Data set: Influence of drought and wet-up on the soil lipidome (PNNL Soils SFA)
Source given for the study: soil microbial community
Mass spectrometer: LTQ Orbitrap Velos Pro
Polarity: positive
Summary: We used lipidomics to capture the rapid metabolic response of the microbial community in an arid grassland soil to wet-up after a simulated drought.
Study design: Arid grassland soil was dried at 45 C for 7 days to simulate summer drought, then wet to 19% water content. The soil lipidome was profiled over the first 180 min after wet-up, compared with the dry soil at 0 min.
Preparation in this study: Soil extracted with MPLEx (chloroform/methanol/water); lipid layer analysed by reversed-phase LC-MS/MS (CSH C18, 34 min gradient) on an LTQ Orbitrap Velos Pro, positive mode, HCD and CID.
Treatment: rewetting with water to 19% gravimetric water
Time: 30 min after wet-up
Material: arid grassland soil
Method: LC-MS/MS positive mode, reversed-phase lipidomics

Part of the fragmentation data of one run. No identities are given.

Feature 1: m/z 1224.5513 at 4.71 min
758.3591 64
691.3986 66
673.2550 70
672.2560 86
604.3353 65
586.3020 72
585.3053 66
518.2823 63
517.2354 71
500.1919 79
499.0847 93
431.1937 82
413.2184 69
327.0829 100

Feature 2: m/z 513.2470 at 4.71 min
495.2108 100
477.2577 10
467.2789 2
445.1809 3
349.1051 25
335.1176 44
331.1033 5
317.1144 9
313.0566 4
299.0767 8
171.0331 9
160.9859 2
153.0113 11
147.0164 10

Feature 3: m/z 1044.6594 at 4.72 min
1027.6597 3
1026.7053 39
1008.7986 2
988.1334 1
976.6978 1
879.6530 4
861.6285 4
679.4296 3
675.4217 9
661.4442 100
643.4252 34
625.4396 3
619.4843 2
592.4181 6

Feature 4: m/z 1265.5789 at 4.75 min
1256.4675 16
1247.5730 100
1233.9298 17
1233.1575 9
1229.8279 7
1229.1091 9
1221.9883 5
1221.3474 10
1215.6814 6
1205.7001 13
1203.4393 8
1175.9143 5
1151.6714 8
1122.3668 5

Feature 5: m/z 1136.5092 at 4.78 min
1119.4991 48
1118.5175 42
757.2272 41
689.3588 77
671.1813 86
603.2010 84
585.2510 57
517.2285 100
499.0679 79
431.2020 95
413.1320 69
345.0937 68
326.9706 93
240.9488 59

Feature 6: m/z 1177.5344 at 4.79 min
1159.6937 100
1150.0402 8
1145.7048 14
1143.3450 11
1141.7345 6
1133.6671 8
1119.5702 16
1106.0112 6
1101.6359 13
1092.5922 10
1089.5752 6
1055.5216 6
979.6262 10
709.3156 13

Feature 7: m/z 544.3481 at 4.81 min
526.3105 18
516.3536 71
499.3482 16
473.2801 7
455.2253 3
445.8774 3
445.2327 100
425.3784 1
417.2810 4
400.2460 2
397.2920 9
346.2178 9
298.1891 4
247.1739 2

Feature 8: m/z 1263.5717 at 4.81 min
1246.7068 16
1245.8408 100
1232.0873 22
1219.9481 27
1201.8907 13
1195.8091 10
1194.5792 17
1187.9453 14
1165.5461 11
1159.7814 10
940.6488 15
866.7763 10
763.6461 14
723.3914 13

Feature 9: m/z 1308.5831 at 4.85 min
929.2910 32
775.3777 34
757.2407 91
689.3262 68
671.2000 90
603.2625 67
585.3220 79
584.4815 31
517.2217 80
499.2090 86
431.1619 64
413.1648 94
345.1374 39
327.0298 100

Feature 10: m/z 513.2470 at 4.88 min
495.1853 100
477.2445 7
445.2310 3
349.1085 33
335.1401 44
331.0898 16
317.1041 9
313.0867 7
299.0878 8
171.0125 11
160.9799 3
153.0201 15
147.0147 12
123.0156 3

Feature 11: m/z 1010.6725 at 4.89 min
993.5961 3
992.6855 33
974.7877 2
897.5770 2
879.6612 5
861.7138 4
679.5031 4
645.4084 3
641.5496 2
627.4451 100
609.4166 30
591.5127 2
558.4240 3
478.4987 1

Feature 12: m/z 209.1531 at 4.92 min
191.0820 100
181.1927 13
177.0567 8
173.1526 9
167.0764 7
165.1572 6
162.9934 15
153.1188 16
151.1365 11
149.0659 12
147.0490 6
137.1393 6
135.1266 6
133.0433 8
